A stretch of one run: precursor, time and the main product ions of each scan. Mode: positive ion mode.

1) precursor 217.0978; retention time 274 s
mz	int
178.090	100
215.029	78
160.987	77
197.019	77
177.081	76
105.038	72
179.008	54
176.114	53
178.990	51
215.108	47

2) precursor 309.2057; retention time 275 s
mz	int
309.201	100
291.196	41
293.213	34
193.116	29
265.092	24
293.184	23
307.168	21
191.105	18
237.106	18
145.103	17
217.161	17
171.109	15
201.063	15
275.197	15
123.024	14
166.095	14
175.091	13
239.073	13
289.150	13
167.107	13
89.055	13
239.181	13
307.213	13
183.108	11
219.039	11
307.111	11
109.094	11
263.043	11
248.173	11
290.149	11
122.092	10
291.127	10
292.148	10
218.137	10
273.193	10
262.193	10

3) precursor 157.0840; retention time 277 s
mz	int
157.083	100
109.087	9
95.073	9
110.109	8
121.100	8
109.107	6

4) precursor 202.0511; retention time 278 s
mz	int
202.047	100
174.048	18
87.033	15
183.149	13
197.050	13

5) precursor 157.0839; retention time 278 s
mz	int
157.086	100
110.106	12
91.060	6
96.084	6
139.118	5
141.092	4
109.102	4

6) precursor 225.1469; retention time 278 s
mz	int
225.148	100
178.053	35
177.052	23
99.081	17
206.029	15
207.120	15
81.071	14
143.106	14
183.120	14
99.048	14
179.179	13
215.002	12
184.933	12
220.993	11
207.050	11
207.084	11
127.015	11
178.013	10
169.071	10
151.031	9
209.106	9
194.129	9
209.195	9
149.019	7

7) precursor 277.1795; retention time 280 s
mz	int
277.176	100
153.061	16
109.104	10
220.056	10
107.086	10
230.128	10
95.084	9
241.141	9
177.128	7
233.136	7
218.070	7
175.133	7
211.994	6
215.061	6

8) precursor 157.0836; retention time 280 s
mz	int
157.085	100
122.102	8
110.104	7
139.069	7
139.107	7
135.964	6
139.946	3
99.040	2

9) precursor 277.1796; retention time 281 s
mz	int
277.178	100
95.083	9
233.108	5
105.073	4
245.071	3
199.150	3
215.129	3
259.215	3
183.140	3
173.057	3
267.047	3
157.086	3
231.207	2
185.141	2
217.158	2
245.146	2
235.130	2

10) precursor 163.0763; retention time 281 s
mz	int
163.078	100
105.033	77
106.038	9

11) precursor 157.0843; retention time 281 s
mz	int
157.086	100
91.051	15
83.077	12

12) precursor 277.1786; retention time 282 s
mz	int
277.177	100
275.286	10
203.121	9
233.127	7
237.064	6
117.061	6
219.064	6
275.223	6
157.085	5
275.092	5
147.082	5
178.169	5
230.966	5
275.249	4
125.097	4
91.054	4
197.092	4
211.091	4
217.025	4
273.118	4
83.069	4
179.094	4
241.197	3
93.072	3
161.125	3
231.179	3
242.195	3
180.146	3
253.043	3
199.149	3
135.084	1

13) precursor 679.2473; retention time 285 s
mz	int
365.133	100
337.104	37
366.136	10
338.109	7
369.150	2

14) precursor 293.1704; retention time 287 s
mz	int
276.149	100
135.120	85
143.097	82
291.208	81
161.091	79
165.082	78
81.062	70
113.095	70
235.121	70
276.194	68
149.133	63
183.093	63
275.169	63
105.028	62
206.998	57
140.073	56
241.194	56
197.100	55
243.064	55
271.092	53
207.128	52
175.110	49
185.133	48
251.163	46
277.211	46
95.054	45
191.102	45
200.993	45
291.146	44
283.987	43
177.131	40
141.075	38
259.201	38
275.205	38
91.056	37
263.202	28

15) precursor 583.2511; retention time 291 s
mz	int
337.105	100
338.111	18
269.139	15
335.222	6
337.235	5
339.105	4
267.160	4
581.284	3
270.137	3
337.200	3
336.223	2

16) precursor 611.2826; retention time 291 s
mz	int
365.138	100
366.136	30
609.284	15
365.079	11
267.155	10
609.341	8
227.147	8
608.349	6
367.123	6
611.274	6
365.040	6
338.097	6
183.097	6
337.079	6
591.328	6
337.110	5
247.096	5
609.150	5
363.209	5
357.234	4
383.213	4
325.207	4
352.220	4
371.194	4
293.207	4
366.201	4
564.234	4
451.178	4
353.237	4
457.190	3
265.106	3
287.168	3
321.219	3
139.082	3
549.261	3
224.133	3

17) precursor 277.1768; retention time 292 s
mz	int
277.176	100
235.133	7
149.025	5
184.046	4
240.210	4
243.215	4
95.051	3
203.165	3
167.111	3
271.073	3
223.123	3
257.150	3
153.121	3
179.138	3
135.122	3
95.091	3
109.088	3
135.080	3
99.071	2
123.116	2
165.159	2
91.056	2
175.149	2
150.016	2
109.057	2
235.074	2
163.111	2
221.153	2
261.223	2
211.211	2
221.196	2
141.097	2
215.007	2
259.196	2
121.101	2
161.098	2

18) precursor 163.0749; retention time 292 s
mz	int
163.073	100
105.036	69
106.044	16

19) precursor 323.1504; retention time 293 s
mz	int
295.153	100
209.050	48
170.057	37
170.037	33
295.119	31
265.243	27
181.051	26
261.192	24
171.055	22
296.163	20
191.136	19
195.102	18
175.134	18
192.980	18
194.034	17
225.062	17
321.202	16
181.093	16
263.100	15
323.152	15
261.146	14
160.965	14
172.119	14
231.207	13
191.040	13
107.068	12
99.081	12
245.058	12
321.116	12
169.058	11
292.260	11
100.082	11
189.107	11
293.208	11
111.119	10
183.103	10

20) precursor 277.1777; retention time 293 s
mz	int
277.178	100
261.230	3
275.205	2
127.108	2
241.196	2
259.169	2
135.115	2
165.080	2
159.116	2
204.185	2
261.200	2
109.103	2
91.054	2
169.088	2
173.091	2
141.105	2
99.085	2
235.116	2
149.061	1
257.181	1
153.104	1
177.061	1
96.089	1
113.058	1
169.126	1
111.069	1
233.132	1
151.104	1
243.199	1
209.156	1
247.079	1
167.081	1
95.075	1
119.081	1
181.120	1
203.178	1

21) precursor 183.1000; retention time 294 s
mz	int
183.098	100
165.095	8
99.081	7
95.087	4
109.064	4
139.035	4
155.096	4
156.122	4
97.966	3
181.086	3
177.981	3
165.116	3

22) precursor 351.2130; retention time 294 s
mz	int
351.216	100
349.202	48
333.259	10
335.179	8
161.126	8
333.305	7
181.048	6
163.143	6
334.175	6
217.096	6
195.074	5
237.109	5
317.215	5
237.073	5
270.127	4
147.110	4
223.077	4
279.233	4
153.052	4
175.143	4
303.170	4
348.962	4
265.161	4
291.191	4
314.205	4
296.100	4
293.113	4
335.258	4
349.151	4
349.247	3
277.224	3
245.024	3
290.222	3
333.221	3
307.220	3
309.243	3

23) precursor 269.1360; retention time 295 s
mz	int
267.158	100
267.123	91
163.080	75
251.200	69
139.078	68
198.018	67
113.030	62
217.142	60
217.042	58
165.134	55
209.118	51
107.077	49
252.207	47
233.190	44
209.156	43
180.947	42
197.001	42
159.113	36
235.200	35
250.150	27

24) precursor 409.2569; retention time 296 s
mz	int
409.257	100
407.241	8
109.063	7
307.185	6
257.116	6
228.131	6
287.205	6
251.206	6
209.126	6
391.228	5
407.191	5
392.138	5
373.177	5
375.251	5
349.163	5
351.174	5
193.081	4
274.137	4
135.115	4
392.253	4
393.283	4
149.059	4
183.101	4
291.154	4
111.116	4
249.105	4
258.163	4
387.171	4
233.190	4
261.060	4
383.148	4
181.129	4
277.154	4
367.177	4
181.084	4
365.185	4

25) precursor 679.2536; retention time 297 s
mz	int
365.136	100
337.103	49
366.145	21
338.101	7
367.147	5
365.046	4
333.209	3
337.039	2
365.197	2
363.222	2
351.184	2

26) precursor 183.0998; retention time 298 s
mz	int
183.099	100
159.965	17
141.966	8
165.077	7
165.112	7
177.969	6
165.097	4

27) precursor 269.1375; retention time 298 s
mz	int
269.134	100
223.174	22
267.164	21
95.044	15
233.067	15
267.137	13
252.199	13
80.954	12
110.103	12
111.083	12
253.082	12
233.156	11
169.119	10
199.156	10
207.166	10
214.053	9
168.149	9
178.998	9
211.148	9
251.197	7
175.079	5
229.218	4

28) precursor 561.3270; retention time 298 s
mz	int
337.103	100
559.324	85
373.218	67
525.304	61
125.096	56
401.224	53
337.045	47
227.126	47
543.298	36
543.326	36
369.228	32
231.111	30
248.073	27
559.272	26
395.821	26
523.327	25
429.307	24
195.064	24
319.223	23
99.042	23
542.320	23
245.127	23
287.057	23
383.280	23
189.124	22
213.115	22
215.045	22
402.212	22
545.302	22
229.078	21
233.071	21
333.188	21
351.259	21
374.232	21
361.166	21
420.172	21

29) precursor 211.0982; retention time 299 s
mz	int
149.059	100
105.035	96
150.066	39
97.102	23
136.087	22
186.060	16
175.119	16
97.032	15
163.083	15
162.013	14
150.033	14
151.116	13
165.124	11
149.019	9
189.069	8

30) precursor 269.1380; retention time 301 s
mz	int
269.136	100
249.212	18
267.159	17
179.027	14
212.116	13
231.213	13
250.188	11
265.090	11
267.105	11
135.114	11
201.181	11
240.088	11
177.116	9
231.076	9
252.188	7
251.127	7
212.143	6
251.096	6
135.061	4
229.055	3
259.974	3

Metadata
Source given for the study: environmental samples
MS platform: maXis
Sample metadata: treatment: cadaver decomposition; method: reverse phase C18, positive ESI, maXis II; setting: semi-arid steppe facility; material: soil swab near human cadaver
Data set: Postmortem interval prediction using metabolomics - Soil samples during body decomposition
